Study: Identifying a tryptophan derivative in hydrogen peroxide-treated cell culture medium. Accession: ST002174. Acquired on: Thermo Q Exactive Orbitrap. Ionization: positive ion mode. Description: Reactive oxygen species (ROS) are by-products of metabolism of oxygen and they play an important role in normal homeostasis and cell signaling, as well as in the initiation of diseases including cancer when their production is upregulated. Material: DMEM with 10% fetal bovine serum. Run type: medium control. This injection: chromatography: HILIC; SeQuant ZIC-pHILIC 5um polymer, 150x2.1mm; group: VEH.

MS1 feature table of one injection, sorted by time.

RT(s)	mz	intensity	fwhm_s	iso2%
1044	120.104	2.6e4	25	-
1045	134.094	8.1e4	25	-
1045	117.068	5.6e4	22	-
1045	155.079	2.7e4	22	-
1047	116.093	2.8e4	38	-
1048	212.040	3.8e4	26	-
1048	133.070	3.1e4	19	-
1049	133.125	3.3e4	33	-
1051	135.091	2.6e4	28	-
1055	120.972	6.4e4	194	-
1058	203.955	4.9e4	148	-
1062	212.150	4.7e4	29	-
1066	216.631	1.3e5	19	-
1076	72.081	8.9e4	46	-
1076	247.164	3.2e4	39	-
1076	84.081	3.2e4	32	-
1078	165.142	1.3e5	21	-
1078	124.041	1.1e5	18	-
1081	212.151	4.8e4	28	-
1081	251.159	3.4e4	21	-
1081	161.165	3.0e4	22	-
1084	212.040	4.5e4	44	-
1091	123.594	8.0e4	19	-
1091	239.922	2.9e4	245	-
1092	83.086	3.5e4	35	-
1101	255.097	1.6e5	37	-
1101	123.055	1.3e5	47	-
1101	124.041	9.1e4	10	-
1101	101.116	5.5e4	40	-
1105	193.094	4.7e4	71	-
1121	144.927	4.1e4	172	-
1123	124.041	8.7e4	22	-
1124	137.071	3.3e5	22	-
1134	212.150	6.6e4	14	-
1134	397.183	4.4e4	72	-
1135	147.144	1.6e5	8	-
1135	130.113	5.7e4	10	-
1137	147.080	1.8e5	7	-
1138	231.068	4.5e4	27	-
1138	251.134	4.0e4	20	-
1138	289.043	3.3e4	22	-
1139	191.102	3.3e5	20	-
1139	147.145	1.7e5	8	-
1139	147.081	1.6e5	8	-
1139	85.085	6.8e4	23	-
1139	267.112	5.6e4	25	-
1139	149.117	4.7e4	24	-
1139	267.061	3.2e4	26	-
1139	112.076	2.9e4	31	-
1141	212.039	6.4e4	8	-
1141	155.092	5.1e4	10	-
1141	155.162	5.0e4	8	-
1141	266.078	3.8e4	29	-
1144	131.090	3.1e5	20	-
1144	191.076	2.4e5	23	-
1144	129.102	2.2e5	25	-
1144	154.123	1.6e5	19	-
1144	366.214	1.2e5	19	-
1144	600.283	8.1e4	63	-
1144	226.085	7.5e4	25	-
1144	148.110	7.4e4	20	-
1144	199.090	6.8e4	23	-
1144	225.051	4.4e4	24	-
1144	154.130	4.0e4	22	-
1144	249.066	3.2e4	26	-
1145	177.109	2.0e5	20	-
1145	199.116	7.4e4	23	-
1145	209.074	7.1e4	26	13
1145	212.149	6.9e4	5	-
1145	212.038	6.6e4	8	-
1145	130.059	5.9e4	8	-
1145	210.108	5.2e4	25	-
1145	136.100	3.5e4	20	-
1149	406.188	1.8e5	79	-
1149	147.145	1.4e5	10	-
1149	212.150	7.0e4	16	-
1149	130.113	5.8e4	11	-
1149	155.161	5.8e4	20	-
1149	128.071	4.7e4	41	-
1149	99.092	4.0e4	22	-
1160	212.038	5.7e4	14	-
1161	406.690	6.0e4	72	-
1171	212.040	3.9e4	8	-
1174	193.094	3.4e4	36	-
1183	88.087	3.3e4	28	-
1186	199.169	2.7e4	210	-
1188	124.041	9.7e4	16	-
1188	239.922	3.5e4	259	-
1194	175.076	2.6e5	7	-
1194	125.038	1.3e5	548	-
1194	228.232	3.7e4	325	-
1194	140.021	3.4e4	432	-
1194	106.087	3.4e4	321	-
1196	180.044	1.3e5	172	-
1196	175.244	1.0e5	25	-
1196	202.179	3.1e4	110	-
1197	175.161	3.3e5	11	-
1197	185.172	2.3e5	9	-
1197	116.071	2.0e5	43	-
1197	186.133	6.1e4	11	-
1197	212.150	5.9e4	22	-
1197	145.013	2.7e4	72	-
1200	166.980	3.5e4	340	-
1201	170.096	3.5e4	62	-
1201	215.222	3.5e4	519	-
1201	264.100	3.2e4	24	-
1201	180.159	3.0e4	274	-
1202	185.173	2.8e5	8	-
1202	158.092	1.2e5	31	-
1202	386.205	6.5e4	24	-
1202	112.087	6.4e4	313	-
1202	165.067	4.9e4	522	-
1204	184.130	3.4e5	31	-
1204	207.109	1.5e5	27	-
1204	219.108	1.5e5	21	-
1204	166.064	6.2e4	527	-
1204	121.958	4.3e4	255	-
1204	254.091	3.6e4	25	-
1204	238.114	3.5e4	24	-
1205	197.100	1.9e5	24	-
1205	396.214	5.0e4	21	-
1205	175.246	4.2e4	24	-
1205	144.950	2.7e4	58	-
1206	229.116	1.2e5	25	-
1206	167.103	8.7e4	28	-
1206	212.039	5.9e4	12	-
1206	219.082	5.3e4	24	-
1206	229.090	4.5e4	20	-
1206	166.980	3.5e4	230	-
1206	248.122	3.3e4	21	-
1206	103.956	2.7e4	86	-
1208	175.076	3.6e5	16	-
1208	185.171	2.4e5	8	-
1208	185.080	2.4e5	8	-
1208	130.097	2.0e5	35	-
1208	122.084	9.3e4	28	-
1208	197.008	4.3e4	249	-
1209	175.159	1.9e5	8	-
1209	138.105	1.2e5	31	-
1209	124.041	9.7e4	27	-
1209	113.108	4.6e4	571	-
1209	70.066	3.1e4	40	-
1210	127.098	5.6e4	27	-
1210	166.046	3.2e4	431	-
1212	136.103	4.1e4	27	-
1217	185.082	1.0e5	20	-
1217	212.150	5.5e4	54	-
1218	175.162	1.7e5	12	-
1218	124.041	1.0e5	40	-
1220	123.955	2.6e4	120	-
1221	195.974	2.6e4	232	-
1243	212.037	5.1e4	40	-
1245	128.082	2.9e4	40	-
1268	141.051	3.2e5	246	-
1270	122.006	9.4e4	316	-
1290	145.108	7.3e4	22	-
1295	124.041	8.3e4	10	-
1301	130.098	6.2e4	44	-
1305	212.039	5.7e4	65	-
1305	118.098	5.5e4	25	-
1306	124.041	8.9e4	36	-
1306	133.097	3.4e4	185	-
1309	212.151	5.2e4	35	-
1320	212.150	5.4e4	14	-
1340	212.040	4.6e4	18	-
1349	274.993	2.8e4	180	-
1351	124.041	8.2e4	14	-
1351	139.050	7.0e4	593	-
1352	142.052	3.0e4	231	-
1353	250.050	1.4e5	205	-
1353	174.001	3.7e4	177	-
1353	375.936	3.6e4	174	-
1353	378.900	2.9e4	190	-
1355	351.936	3.1e4	197	-
1356	212.151	5.5e4	29	-
1358	198.000	8.4e4	216	-
1358	233.967	3.0e4	197	-
1362	182.023	4.2e4	330	-
1363	406.188	2.7e5	154	-
1363	124.041	8.5e4	40	-
1363	146.165	5.8e4	526	-
1363	397.183	5.6e4	155	-
1371	157.028	4.0e4	224	-
1373	197.016	1.1e5	228	-
1373	100.025	3.9e4	230	-
1374	406.690	8.0e4	140	-
1374	212.038	5.6e4	37	-
1376	116.002	6.9e4	240	-
1376	143.048	3.7e4	203	-
1380	212.150	4.9e4	30	-
1381	258.119	3.6e4	43	-
1384	157.170	1.3e5	107	-
1384	297.959	3.7e4	228	-
1384	273.959	2.9e4	199	-
1393	374.902	4.3e4	213	-
1395	193.094	5.9e4	199	-
1402	124.041	7.1e4	62	-
1402	292.074	4.3e4	730	-
1407	164.920	1.0e5	92	-
1409	212.040	4.8e4	14	-
1416	235.080	5.5e4	229	-
1416	212.150	5.1e4	38	-
1426	219.982	3.3e4	150	-
1430	181.938	6.7e4	26	-
1435	120.024	8.2e4	140	-
1438	236.072	3.2e4	211	-
1439	212.039	5.3e4	29	-
1443	121.966	3.6e4	249	-
1443	296.925	3.1e4	86	-
1448	212.151	4.9e4	27	-
1449	119.040	2.8e5	172	-
1450	164.930	3.5e4	82	-
1452	263.145	6.4e4	119	-
1453	212.149	4.3e4	10	-
1454	270.884	4.5e4	23	-
1457	128.979	6.4e4	12	-
1457	212.038	4.1e4	18	-
1461	96.958	8.3e4	310	-
1462	140.971	2.1e5	14	-
1462	144.927	1.9e5	27	-
1462	162.929	1.4e5	106	-
1462	120.972	9.3e4	141	-
1462	601.286	6.4e4	14	-
1462	132.965	5.9e4	258	-
1462	78.956	4.6e4	26	-
1462	338.665	3.0e4	9	-
1464	206.942	7.6e4	15	-
1464	203.955	7.6e4	80	-
1464	184.919	5.1e4	10	-
1464	347.670	3.1e4	12	-
1465	202.921	2.5e5	75	-
1465	484.894	1.4e5	13	-
1465	204.912	7.1e4	75	-
1465	250.891	5.6e4	13	-
1465	250.932	5.6e4	15	-
1465	310.876	4.8e4	18	-
1465	292.141	4.8e4	13	-
1465	286.927	4.7e4	15	-
1465	113.071	3.3e4	12	-
1467	292.907	1.2e5	23	-
1467	296.051	6.6e4	45	-
1467	136.950	6.2e4	80	-
1467	414.849	3.8e4	6	-
1467	352.874	2.7e4	11	-
1469	334.864	4.1e4	10	-
1469	186.911	3.5e4	17	-
1469	226.904	3.4e4	14	-
1471	129.059	1.1e5	26	-
1471	319.895	4.7e4	40	-
1474	274.991	2.6e5	28	-
1474	319.001	1.4e5	28	-
1474	297.009	1.4e5	30	-
1474	495.882	1.1e5	33	-
1474	771.782	1.1e5	18	-
1474	487.365	8.4e4	12	-
1474	583.275	8.1e4	53	-
1474	628.310	7.3e4	27	-
1474	624.329	6.4e4	14	-
1474	129.356	5.5e4	28	-
1474	128.552	5.3e4	30	-
1474	226.191	5.1e4	12	-
1476	499.827	3.0e5	20	-
1476	826.738	2.5e5	20	-
1476	435.854	2.2e5	22	-
1476	875.774	2.1e5	16	-
1476	832.312	2.0e5	20	-
1476	129.006	1.9e5	26	-
1476	398.884	1.5e5	23	-
1476	740.783	1.3e5	18	-
1476	954.683	1.2e5	20	-
1476	655.329	1.1e5	22	-
1476	360.877	1.0e5	22	-
1476	128.933	1.0e5	22	-
1476	572.805	9.9e4	20	-
1476	381.032	9.8e4	30	-
1476	234.721	9.7e4	23	-
1476	823.293	9.7e4	20	-
1476	571.347	9.2e4	22	-
1476	380.763	8.2e4	29	-
1476	168.825	8.0e4	12	-
1476	560.356	7.9e4	24	-
1476	211.951	7.4e4	18	-
1476	751.773	6.9e4	14	-
1476	866.730	6.7e4	22	-
1476	529.357	6.7e4	20	-
1476	666.320	5.8e4	20	-
1476	527.099	5.5e4	30	-
1476	381.008	5.5e4	27	-
1476	100.529	5.3e4	24	-
1476	465.063	5.2e4	25	-
1476	689.773	5.1e4	27	-
1476	69.812	4.6e4	24	-
1476	507.374	4.6e4	26	-
1476	447.016	4.6e4	20	-
1476	88.355	4.3e4	20	-
1476	633.134	3.4e4	16	-
1478	717.330	3.4e5	22	-
1478	801.312	2.9e5	20	-
1478	804.756	2.9e5	23	-
1478	170.950	2.8e5	33	-
1478	790.321	2.8e5	18	-
1478	928.756	2.4e5	22	-
1478	749.801	2.4e5	16	-
1478	591.357	2.3e5	20	-
1478	999.774	2.3e5	18	-
1478	844.774	2.2e5	22	-
1478	696.850	2.1e5	22	-
1478	874.304	2.1e5	16	-
1478	759.821	2.0e5	22	-
1478	466.841	2.0e5	22	-
1478	466.854	2.0e5	22	-
1478	770.311	1.9e5	20	-
1478	791.793	1.8e5	22	-
1478	969.275	1.8e5	18	-
1478	359.239	1.8e5	23	-
1478	916.294	1.8e5	18	-
1478	128.900	1.6e5	18	-
1478	711.755	1.6e5	10	-
1478	625.787	1.5e5	20	-
1478	687.800	1.5e5	16	-
1478	812.803	1.3e5	20	-
1478	813.774	1.2e5	16	-
1478	802.814	1.2e5	22	-
1478	128.847	1.2e5	33	-
1478	938.275	1.2e5	18	-
1478	854.794	1.2e5	20	-
1478	371.881	1.1e5	14	-
1478	433.882	1.1e5	10	-
1478	678.769	1.1e5	18	-
1478	169.065	1.0e5	24	-
1478	865.284	1.0e5	22	-
1478	129.130	9.3e4	20	-
1478	888.738	8.9e4	12	-
1478	760.323	8.7e4	18	-
1478	870.702	8.7e4	20	-
1478	129.360	8.5e4	18	-
1478	128.776	8.2e4	24	-
1478	510.850	8.1e4	21	-
1478	897.755	8.1e4	20	-
1478	647.783	7.7e4	16	-
1478	353.424	7.3e4	24	-
1478	279.248	6.1e4	30	-
1478	157.077	6.1e4	26	-
1478	461.622	5.9e4	14	-
1478	133.840	5.7e4	18	-
1478	212.879	5.6e4	30	-
1478	84.964	5.4e4	22	-
1478	991.257	5.4e4	14	-
1478	542.320	4.3e4	20	-
1480	979.765	3.3e5	18	-
1480	623.828	3.3e5	22	-
1480	707.809	3.3e5	16	-
1480	990.756	3.1e5	18	-
1480	665.819	3.1e5	23	-
1480	209.972	3.0e5	27	-
1480	675.338	2.8e5	23	-
1480	274.994	2.6e5	10	-
1480	764.737	2.6e5	23	-
1480	718.801	2.5e5	20	-
1480	748.330	2.4e5	22	-
1480	698.766	2.4e5	21	-
1480	633.348	2.4e5	20	-
1480	622.357	2.0e5	23	-
1480	896.285	2.0e5	14	-
1480	667.792	1.7e5	22	-
1480	583.809	1.6e5	25	-
1480	886.765	1.6e5	16	-
1480	102.975	1.5e5	24	-
1480	729.791	1.4e5	18	-
1480	802.782	1.4e5	21	-
1480	319.004	1.3e5	12	-
1480	580.366	1.2e5	20	-
1480	959.755	1.1e5	21	-
1480	185.114	1.0e5	20	-
1480	340.997	1.0e5	22	-
1480	444.904	1.0e5	18	-
1480	186.956	9.0e4	28	-
1480	697.321	8.4e4	18	-
1480	835.755	8.2e4	14	-
1480	939.746	8.1e4	10	-
1480	980.266	8.0e4	23	-
1480	422.890	7.9e4	12	-
1480	907.275	7.7e4	20	-
1480	568.872	7.6e4	28	-
1480	824.765	7.4e4	16	-
1480	317.915	7.3e4	21	-
1480	846.746	7.3e4	20	-
1480	904.779	7.0e4	21	-
1480	941.720	5.7e4	19	-
1480	105.988	5.6e4	14	-
1480	186.934	5.5e4	29	-
1480	208.993	5.4e4	24	-
1480	527.104	4.8e4	12	-
1480	972.751	4.7e4	28	-
1480	101.647	3.7e4	26	-
1482	782.774	3.4e5	22	-
1482	864.783	3.3e5	20	-
1482	706.338	3.2e5	22	-
1482	605.791	2.5e5	20	-
1482	948.765	2.4e5	18	-
